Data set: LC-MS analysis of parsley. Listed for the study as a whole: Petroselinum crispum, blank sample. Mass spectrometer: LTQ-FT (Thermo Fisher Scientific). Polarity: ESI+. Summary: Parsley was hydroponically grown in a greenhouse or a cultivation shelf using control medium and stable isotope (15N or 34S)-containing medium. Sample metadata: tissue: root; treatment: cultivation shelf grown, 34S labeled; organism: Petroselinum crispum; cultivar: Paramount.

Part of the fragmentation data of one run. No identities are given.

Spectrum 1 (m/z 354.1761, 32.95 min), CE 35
#mz;Abund
146.0297;8.2
173.9051;7.5
184.8826;6.6
192.0584;29.6
309.1123;11.3
313.1615;48.1
325.8943;9.6
330.9805;15.7
336.2304;100.0
337.1578;40.7

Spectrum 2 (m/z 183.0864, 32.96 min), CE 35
#mz;Abund
68.9364;3.5
98.9342;2.8
110.9668;2.8
129.0030;10.2
141.9066;23.8
146.9435;57.7
165.0401;100.0

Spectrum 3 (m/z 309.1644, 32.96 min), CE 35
#mz;Abund
147.0061;4.1
192.1350;2.2
215.0996;59.9
243.1954;100.0
264.1582;11.3
291.1974;14.8

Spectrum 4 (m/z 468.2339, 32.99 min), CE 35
#mz;Abund
260.1298;100.0
278.2211;2.7
422.2325;18.8

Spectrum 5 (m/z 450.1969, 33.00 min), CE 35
#mz;Abund
144.9465;64.2
204.9684;40.0
217.1180;92.8
234.9930;100.0
252.7198;35.0
258.7515;23.4
270.9022;11.7
294.7376;24.7
300.9176;52.8
432.3947;38.4

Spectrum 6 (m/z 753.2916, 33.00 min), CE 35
#mz;Abund
425.2707;10.1
429.3836;19.0
489.4240;20.7
533.4044;10.1
573.4303;21.8
591.2179;100.0
592.4832;15.5
624.2830;9.4
645.8704;15.5
740.9691;20.5

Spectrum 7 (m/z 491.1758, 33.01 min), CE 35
#mz;Abund
268.1788;25.6
270.3145;25.7
329.0957;89.9
402.9569;32.3
433.8356;47.9
445.1456;22.4
455.1931;30.4
465.9662;32.3
472.1417;33.4
473.3140;100.0

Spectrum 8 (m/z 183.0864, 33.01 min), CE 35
#mz;Abund
68.9015;3.7
98.9232;3.0
110.9493;3.3
128.9581;12.3
141.9007;24.3
147.0055;56.2
164.9916;100.0

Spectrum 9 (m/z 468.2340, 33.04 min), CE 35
#mz;Abund
260.2128;100.0
278.1576;3.0
422.3284;17.5

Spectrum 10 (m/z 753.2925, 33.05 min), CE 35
#mz;Abund
453.1276;8.4
544.1993;10.8
555.6187;11.5
573.3438;45.1
590.1531;11.1
591.1970;100.0
638.3058;11.6
691.5436;12.4
709.3649;13.9
714.5504;8.5

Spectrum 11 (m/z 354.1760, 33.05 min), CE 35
#mz;Abund
192.0370;16.4
300.2250;4.2
309.1117;4.1
313.3082;20.6
326.2629;9.3
331.2265;7.8
336.1385;100.0
337.0562;45.4
339.0386;4.1
345.3020;8.7

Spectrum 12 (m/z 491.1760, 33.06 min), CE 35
#mz;Abund
323.1754;16.5
329.0814;46.9
451.2171;26.4
470.1945;16.4
472.3911;17.8
473.2660;100.0
474.3702;16.4
475.3097;22.4
482.7319;16.4
483.5230;26.4

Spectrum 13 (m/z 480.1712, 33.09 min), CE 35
#mz;Abund
248.2529;15.0
276.2395;19.4
377.2292;17.1
394.8977;16.0
415.2119;14.1
444.4200;11.9
457.7079;17.2
461.2359;11.9
462.2503;100.0
463.0096;42.6

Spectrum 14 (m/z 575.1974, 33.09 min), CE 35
#mz;Abund
163.0094;15.2
201.1450;4.5
219.1226;4.8
237.1061;100.0
399.2020;12.2
422.7902;2.5
527.5660;3.3
534.3896;3.5
556.5027;4.4
557.1678;2.4

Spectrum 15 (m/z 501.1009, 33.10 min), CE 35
#mz;Abund
197.1393;3.4
234.1504;8.6
305.2548;42.6
333.1157;8.9
438.2631;5.1
457.2585;14.6
464.3159;13.1
465.2402;10.4
482.2765;100.0
483.3273;28.1

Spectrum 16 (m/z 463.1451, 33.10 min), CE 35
#mz;Abund
247.7353;25.9
262.9449;34.0
279.3422;28.6
343.3165;31.8
398.1207;47.4
417.0347;65.9
422.2713;36.6
426.2611;58.0
436.2790;41.7
445.3291;100.0

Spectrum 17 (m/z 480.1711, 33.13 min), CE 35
#mz;Abund
204.9543;39.1
339.0479;20.8
350.3002;13.0
393.3065;17.4
395.3210;19.9
415.1413;16.8
430.4044;22.1
461.1838;21.7
462.2067;100.0
462.9687;15.1

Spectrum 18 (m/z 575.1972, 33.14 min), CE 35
#mz;Abund
163.0478;11.8
201.0708;4.4
219.1450;3.3
237.1122;100.0
399.1140;3.6
413.3784;2.0
556.4003;4.2
557.0917;2.5

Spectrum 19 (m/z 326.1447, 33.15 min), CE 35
#mz;Abund
104.9451;2.3
230.9654;16.7
248.9881;11.4
268.1558;9.1
269.1880;40.4
270.2508;3.3
273.0787;14.9
291.0784;100.0
308.0803;10.1

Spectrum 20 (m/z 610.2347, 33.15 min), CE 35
#mz;Abund
237.1303;26.0
404.1808;7.0
435.2751;11.6
448.2744;23.9
463.1917;8.0
481.2328;11.5
535.0121;10.6
574.3689;45.5
575.2011;100.0
592.3925;17.7

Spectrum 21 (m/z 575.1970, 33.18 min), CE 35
#mz;Abund
163.0429;19.2
201.0453;2.7
205.0076;2.0
219.1526;7.1
236.9759;100.0
399.0837;5.3
478.7789;3.8
559.8151;3.1

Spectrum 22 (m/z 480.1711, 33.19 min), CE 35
#mz;Abund
204.9815;100.0
276.1860;85.6
301.2590;36.0
394.1719;36.8
395.2878;41.0
408.3386;24.3
425.2691;30.9
462.3421;58.7
463.0610;31.9
468.0587;34.7

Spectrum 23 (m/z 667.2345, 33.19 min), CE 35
#mz;Abund
188.0904;25.8
205.0833;100.0
283.0769;2.8
323.3261;2.2
337.0621;11.4
469.2093;4.1
498.9594;3.6
600.8480;2.6
651.3679;6.0

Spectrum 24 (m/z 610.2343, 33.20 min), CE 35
#mz;Abund
206.1329;18.9
237.0350;13.9
312.1426;14.3
400.1089;9.7
434.0140;19.3
447.8933;14.9
462.9811;16.3
574.1144;36.3
575.0158;100.0
592.1439;21.7

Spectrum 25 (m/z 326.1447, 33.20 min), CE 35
#mz;Abund
104.8910;2.3
213.1372;2.0
230.9838;16.4
249.0050;9.3
268.1483;14.6
269.2791;63.1
270.2352;5.8
273.0165;13.0
290.9056;100.0
308.0807;15.1

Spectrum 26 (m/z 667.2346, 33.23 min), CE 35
#mz;Abund
188.1206;21.6
205.0908;100.0
247.2378;4.6
337.1508;4.9
499.1982;10.1
506.4452;2.3
569.1752;3.2
627.8073;3.7
638.7560;2.9
648.4076;11.5

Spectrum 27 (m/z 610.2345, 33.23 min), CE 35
#mz;Abund
205.1385;16.5
206.0572;9.0
444.4758;11.2
448.3599;9.6
474.7563;6.5
530.3167;7.1
564.6484;6.7
575.2094;100.0
578.7891;8.1
591.2032;11.4

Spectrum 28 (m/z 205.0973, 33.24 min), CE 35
#mz;Abund
188.0177;100.0

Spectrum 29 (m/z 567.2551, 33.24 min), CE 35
#mz;Abund
188.0668;47.6
205.0664;100.0
391.3873;2.4
549.1959;2.2

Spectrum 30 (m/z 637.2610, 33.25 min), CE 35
#mz;Abund
188.0853;33.1
205.0798;100.0
325.1527;2.8
433.2214;3.1
457.4678;5.8
541.9225;6.0
589.5508;2.6
600.1188;3.8
607.0249;3.5
619.5585;4.9

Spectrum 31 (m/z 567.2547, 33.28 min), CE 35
#mz;Abund
188.0756;49.8
205.0550;100.0

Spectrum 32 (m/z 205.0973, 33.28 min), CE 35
#mz;Abund
188.0284;100.0

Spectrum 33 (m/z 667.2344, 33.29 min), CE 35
#mz;Abund
188.1067;25.1
205.0680;100.0
246.8053;4.9
355.1718;3.6
444.0525;3.1
520.4041;5.0
627.7333;6.2
648.3513;2.9
650.3516;2.9
652.8224;4.6

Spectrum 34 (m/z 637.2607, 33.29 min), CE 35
#mz;Abund
188.0995;56.2
205.0281;100.0
270.9996;4.4
337.1653;4.4
433.0115;4.9
504.2531;3.6
506.9699;3.5
517.3746;3.5
619.2413;8.6
630.0829;4.3

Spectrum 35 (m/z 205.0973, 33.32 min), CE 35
#mz;Abund
188.0160;100.0

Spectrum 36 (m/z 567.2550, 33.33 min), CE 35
#mz;Abund
188.1072;51.8
204.9812;100.0
548.5096;2.1

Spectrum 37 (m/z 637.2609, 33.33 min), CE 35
#mz;Abund
188.1154;48.8
199.0245;3.0
205.1394;100.0
271.0619;10.4
433.0930;11.6
508.4598;6.8
511.8669;3.1
547.4128;3.7
576.5859;4.7
618.9069;11.7

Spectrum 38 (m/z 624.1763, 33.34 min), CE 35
#mz;Abund
183.0464;6.7
195.0731;5.7
204.9894;5.3
218.0377;15.8
222.0891;6.3
236.1053;9.0
246.1305;6.9
282.0840;100.0
462.0241;16.3
606.2706;12.3

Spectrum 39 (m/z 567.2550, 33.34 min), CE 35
#mz;Abund
188.0899;49.2
189.0939;11.4
205.0140;100.0
206.0647;19.2
400.2437;7.8
406.1388;2.3

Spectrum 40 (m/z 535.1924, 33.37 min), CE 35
#mz;Abund
188.0262;28.3
205.0065;100.0
269.0327;17.6
368.8943;27.1
370.2458;21.5
373.2113;42.0
460.3022;29.9
473.2145;19.6
516.8547;22.1
526.5925;26.9

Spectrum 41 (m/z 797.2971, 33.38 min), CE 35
#mz;Abund
237.1405;95.8
246.9987;11.2
539.1656;9.1
542.8800;15.3
575.0267;100.0
575.6527;27.5
593.0518;13.4
696.3820;11.8
715.7444;6.9
779.4743;7.5

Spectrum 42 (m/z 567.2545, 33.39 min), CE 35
#mz;Abund
188.0888;39.4
189.0310;9.4
205.0023;100.0
206.0537;20.1
400.1839;5.2
523.7618;2.0
550.0466;4.8

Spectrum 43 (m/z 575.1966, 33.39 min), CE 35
#mz;Abund
163.0148;10.6
231.0186;9.1
237.0333;100.0
238.1028;9.6
347.0583;6.1
365.0301;13.2
382.7795;6.9
399.2488;7.2
425.0121;10.9
557.3310;5.3

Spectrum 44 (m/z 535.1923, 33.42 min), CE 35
#mz;Abund
205.0519;100.0
230.2270;8.3
254.0816;8.3
268.9869;12.6
373.2847;13.9
406.3079;13.7
426.2287;14.4
491.0379;13.4
517.2213;28.2
519.3585;7.8

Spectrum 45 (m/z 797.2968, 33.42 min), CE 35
#mz;Abund
237.0227;65.5
460.4473;2.7
542.8837;3.8
575.1834;100.0
592.3299;5.2
649.3889;3.4
752.5004;4.9
761.3472;2.7

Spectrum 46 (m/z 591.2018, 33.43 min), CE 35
#mz;Abund
188.0660;53.3
205.0109;100.0
267.1447;2.6
292.2395;2.7
326.2321;2.6
429.3004;29.8
454.3919;2.2
500.4555;2.3
573.3497;3.7
574.4390;2.6

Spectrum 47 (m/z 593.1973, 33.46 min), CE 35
#mz;Abund
188.0177;51.0
205.0498;100.0
206.1251;6.3
393.2828;2.1
574.5386;6.6
575.4423;3.1

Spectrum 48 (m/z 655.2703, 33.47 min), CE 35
#mz;Abund
187.9687;36.7
205.0896;100.0
249.0757;3.5
379.1343;6.6
397.0926;25.3
415.1631;10.2
451.2349;5.1
485.7690;2.5
619.1672;2.4
626.1320;2.9

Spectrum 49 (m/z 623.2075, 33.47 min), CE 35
#mz;Abund
188.0508;37.8
204.9778;100.0
461.0883;3.4
532.5362;2.0
594.2032;2.6
605.0662;5.6

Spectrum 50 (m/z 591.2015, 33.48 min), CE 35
#mz;Abund
188.0766;40.2
205.0780;100.0
343.1935;8.5
429.3580;14.3
454.2118;3.4
500.7321;5.7
566.5519;2.6
573.3643;3.9
574.2443;3.9

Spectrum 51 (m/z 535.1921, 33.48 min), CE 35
#mz;Abund
188.0056;78.1
205.0541;100.0
253.2018;18.5
356.2338;12.9
373.2112;12.9
454.8546;30.6
489.2941;21.3
491.3807;23.2
517.4603;40.8
519.3218;24.0

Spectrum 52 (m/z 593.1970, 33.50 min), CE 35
#mz;Abund
187.9948;40.3
204.9804;100.0
205.9833;2.9
574.5535;4.1

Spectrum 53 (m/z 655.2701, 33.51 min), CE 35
#mz;Abund
188.0535;30.0
205.0486;100.0
276.8894;3.4
296.3586;2.9
378.9428;5.8
397.1855;18.3
414.9124;11.6
433.5004;3.1
487.1910;3.6
636.7891;2.3

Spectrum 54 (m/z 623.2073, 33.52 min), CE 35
#mz;Abund
188.0577;43.9
204.9842;100.0
383.3560;2.3
419.2071;2.5
605.0694;3.1

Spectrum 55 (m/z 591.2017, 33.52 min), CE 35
#mz;Abund
188.0812;44.2
205.0942;100.0
326.2141;7.7
343.2013;18.4
429.1700;5.2
500.8938;2.4
555.4241;2.0
573.3337;3.0
574.2657;7.8

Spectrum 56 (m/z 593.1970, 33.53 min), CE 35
#mz;Abund
188.0656;49.1
188.9974;28.1
205.0118;100.0
206.0987;63.3
480.4400;4.3
529.5541;4.0
576.2066;5.2

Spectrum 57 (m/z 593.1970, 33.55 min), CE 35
#mz;Abund
188.0169;48.5
205.0094;100.0
206.0621;2.4

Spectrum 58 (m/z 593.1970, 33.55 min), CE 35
#mz;Abund
188.1022;48.4
188.9824;23.6
204.9684;100.0
206.0651;56.0
529.2749;3.4
575.2928;2.3
576.0228;6.5

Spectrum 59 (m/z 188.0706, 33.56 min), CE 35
#mz;Abund
144.0510;10.5
145.9552;100.0
169.9437;3.3

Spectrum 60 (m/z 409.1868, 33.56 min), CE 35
#mz;Abund
146.0359;3.8
188.0498;33.4
205.0046;100.0
247.1269;10.0
363.0580;2.4
391.1440;9.0
391.8385;2.1
399.8319;2.3

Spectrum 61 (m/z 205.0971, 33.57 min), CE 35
#mz;Abund
188.1522;6.6
189.0036;100.0

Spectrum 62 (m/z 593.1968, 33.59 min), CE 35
#mz;Abund
188.1006;52.1
189.0541;33.9
204.9678;100.0
206.0694;60.0
462.1104;2.4
529.5384;2.4
545.6016;2.0
549.3635;2.1

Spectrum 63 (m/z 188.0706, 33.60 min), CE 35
#mz;Abund
144.0133;10.3
145.9331;100.0
170.0332;2.9

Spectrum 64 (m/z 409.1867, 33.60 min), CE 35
#mz;Abund
146.1622;2.3
188.0891;27.7
205.0565;100.0
247.0570;9.8
391.3633;4.6

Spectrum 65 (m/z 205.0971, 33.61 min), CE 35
#mz;Abund
188.0635;10.1
188.9945;100.0

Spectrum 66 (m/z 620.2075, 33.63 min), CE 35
#mz;Abund
188.0805;2.2
204.9819;3.8
236.0563;7.0
253.9928;100.0
415.0079;2.7
415.8819;8.2

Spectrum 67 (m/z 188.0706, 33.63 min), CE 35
#mz;Abund
144.1295;10.5
145.9467;100.0
169.9691;3.1

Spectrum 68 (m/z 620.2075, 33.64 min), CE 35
#mz;Abund
187.9461;3.6
189.0474;2.1
205.1255;4.1
236.1021;8.7
237.1680;3.2
254.0257;100.0
255.0937;56.2
416.2339;6.3
416.8759;3.2
603.0952;7.6

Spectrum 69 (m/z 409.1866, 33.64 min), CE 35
#mz;Abund
146.0371;2.3
188.0636;33.2
205.0957;100.0
247.0510;13.2
390.3806;4.3
391.2109;12.1

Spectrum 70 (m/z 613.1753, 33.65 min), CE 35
#mz;Abund
364.2148;2.4
457.3372;4.8
475.2665;4.3
541.3132;2.8
559.2248;12.7
577.2068;51.8
594.5276;3.4
595.2570;100.0

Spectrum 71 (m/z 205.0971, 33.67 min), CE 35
#mz;Abund
188.0196;100.0

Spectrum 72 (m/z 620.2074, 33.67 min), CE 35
#mz;Abund
205.1014;4.2
236.0941;7.9
254.0796;100.0
415.6974;9.8

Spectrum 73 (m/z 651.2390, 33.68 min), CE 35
#mz;Abund
188.0540;36.5
205.0525;100.0
206.0076;5.0
632.3668;2.6
633.3295;3.8

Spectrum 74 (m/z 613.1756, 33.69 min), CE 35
#mz;Abund
451.1391;2.9
457.1135;2.1
475.2076;8.4
559.2461;4.9
577.2647;45.5
595.2094;100.0

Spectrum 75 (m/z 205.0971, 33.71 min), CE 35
#mz;Abund
188.0078;100.0

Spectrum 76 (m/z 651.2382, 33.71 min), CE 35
#mz;Abund
188.0591;33.2
205.0511;100.0
206.1127;3.1

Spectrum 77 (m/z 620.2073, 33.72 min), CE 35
#mz;Abund
188.0923;2.7
205.0655;7.6
236.0607;5.6
254.0468;100.0
255.1340;33.7
415.3534;10.3
416.0852;2.6
416.9771;3.5
603.0089;2.9

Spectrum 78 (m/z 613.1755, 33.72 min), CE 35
#mz;Abund
364.1729;2.9
450.4189;3.5
451.2696;2.2
475.1604;6.8
559.2512;6.6
577.2155;54.9
594.6002;14.7
595.2095;100.0

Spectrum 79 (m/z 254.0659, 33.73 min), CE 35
#mz;Abund
87.9736;2.7
120.8917;30.5
134.0542;2.6
139.0412;6.9
208.0211;3.8
236.0322;100.0

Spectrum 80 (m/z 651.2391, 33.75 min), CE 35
#mz;Abund
188.0574;41.0
204.9804;100.0

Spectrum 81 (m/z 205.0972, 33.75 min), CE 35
#mz;Abund
188.0137;100.0

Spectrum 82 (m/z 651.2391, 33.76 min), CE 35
#mz;Abund
188.1209;34.7
189.1164;7.2
205.0420;100.0
206.0257;16.6
449.3525;7.0
633.7328;2.5

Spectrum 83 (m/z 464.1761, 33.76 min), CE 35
#mz;Abund
144.9597;9.3
162.8886;19.0
252.9842;3.3
266.8236;2.9
284.9136;2.7
303.0574;5.3
320.2903;20.6
320.9799;100.0
338.8500;94.3
446.4906;10.2

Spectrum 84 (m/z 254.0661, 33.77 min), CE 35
#mz;Abund
87.9520;2.5
120.8944;30.7
134.0336;2.6
138.9380;7.6
208.0899;4.0
236.0333;100.0

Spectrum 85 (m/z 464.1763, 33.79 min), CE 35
#mz;Abund
144.9807;6.8
162.9360;17.5
252.8741;3.1
270.8663;4.4
303.0883;6.2
320.7856;100.0
337.7332;2.7
338.9425;85.9
356.2538;3.1
428.8825;2.7

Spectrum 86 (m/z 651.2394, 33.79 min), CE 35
#mz;Abund
188.0830;37.0
189.0047;8.4
205.0672;100.0
206.0445;22.8
449.3008;12.2
634.0787;6.5

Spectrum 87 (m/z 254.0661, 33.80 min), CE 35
#mz;Abund
87.9101;2.2
120.8946;31.5
134.0201;2.4
138.9376;7.1
208.0358;3.7
235.9861;100.0

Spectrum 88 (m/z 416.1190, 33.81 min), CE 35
#mz;Abund
249.0808;32.9
254.0919;70.9
285.1335;16.9
292.2916;16.1
328.2647;17.2
344.2923;19.8
351.1763;13.9
369.2579;25.3
397.2793;99.6
398.2284;100.0

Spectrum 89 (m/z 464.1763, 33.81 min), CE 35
#mz;Abund
144.9466;4.3
162.8704;23.5
163.9823;4.1
303.0952;4.3
320.8018;99.4
321.9699;52.6
338.8986;100.0
340.0214;45.3
446.7935;6.9
447.8443;4.9

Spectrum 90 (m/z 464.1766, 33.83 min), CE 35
#mz;Abund
144.9783;6.4
162.9100;18.9
252.7536;3.5
270.8088;3.1
303.0117;7.0
320.1927;17.2
320.8787;100.0
338.3235;12.9
339.0091;85.4
356.1782;3.6

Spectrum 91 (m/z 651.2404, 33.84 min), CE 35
#mz;Abund
188.0200;32.5
189.0334;13.7
205.0844;100.0
206.0911;32.5
449.3093;16.4
520.3000;2.1
633.8983;4.6
634.5138;2.3
642.7306;4.3

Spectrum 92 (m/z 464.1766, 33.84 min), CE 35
#mz;Abund
145.0329;4.2
162.9470;14.7
164.0395;4.5
303.1385;7.9
320.8719;100.0
321.9421;51.0
338.8739;84.2
339.9388;43.0
446.5227;5.1
447.3552;5.2

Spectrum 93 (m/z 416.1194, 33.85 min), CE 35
#mz;Abund
249.0925;100.0
253.9968;39.0
325.3810;22.5
328.3910;33.1
333.7426;22.8
351.8580;23.7
381.0289;27.4
397.4542;44.7
398.4856;77.7
406.8472;26.5

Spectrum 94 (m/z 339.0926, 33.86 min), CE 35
#mz;Abund
126.8550;2.1
160.9716;2.2
162.8489;11.3
251.1340;3.9
252.9987;2.1
293.2189;10.0
303.0580;9.5
320.2707;20.9
321.1087;100.0
325.0253;4.3

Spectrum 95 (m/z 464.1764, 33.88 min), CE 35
#mz;Abund
144.9930;6.2
163.0238;12.3
302.9456;6.5
320.8585;100.0
321.9769;47.8
338.8735;85.0
340.0313;50.5
356.1571;5.6
410.9963;3.7
447.0152;9.0

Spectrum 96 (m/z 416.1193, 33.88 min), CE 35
#mz;Abund
249.0629;53.0
250.0825;31.3
254.1047;69.3
284.2786;32.3
313.1950;34.2
345.1352;73.9
362.9610;25.6
380.9603;100.0
397.4518;36.3
398.2202;55.4

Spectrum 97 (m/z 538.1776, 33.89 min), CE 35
#mz;Abund
207.0809;48.4
231.0237;29.3
237.0645;49.5
249.0484;45.2
261.1906;49.7
285.0447;43.7
327.0211;35.9
345.1376;95.5
353.0178;100.0
388.9896;35.4

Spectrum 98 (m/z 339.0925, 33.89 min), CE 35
#mz;Abund
162.8984;18.3
177.0357;4.6
226.2829;2.9
251.0919;3.3
275.0356;4.7
291.1385;2.9
293.1192;4.2
303.0326;10.9
320.3729;35.0
321.0432;100.0

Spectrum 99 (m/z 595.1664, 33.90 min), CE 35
#mz;Abund
457.1503;35.8
475.2186;13.0
481.2294;4.9
499.2839;5.3
511.2307;13.8
523.3087;5.6
529.2577;13.8
541.3019;8.2
559.2543;27.2
577.1958;100.0

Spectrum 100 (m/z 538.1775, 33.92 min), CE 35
#mz;Abund
249.0744;32.6
261.0833;33.1
285.0667;52.3
302.8783;29.4
327.1033;24.2
345.1127;100.0
353.0377;72.1
362.9156;34.8
388.7115;23.8
485.0203;26.9
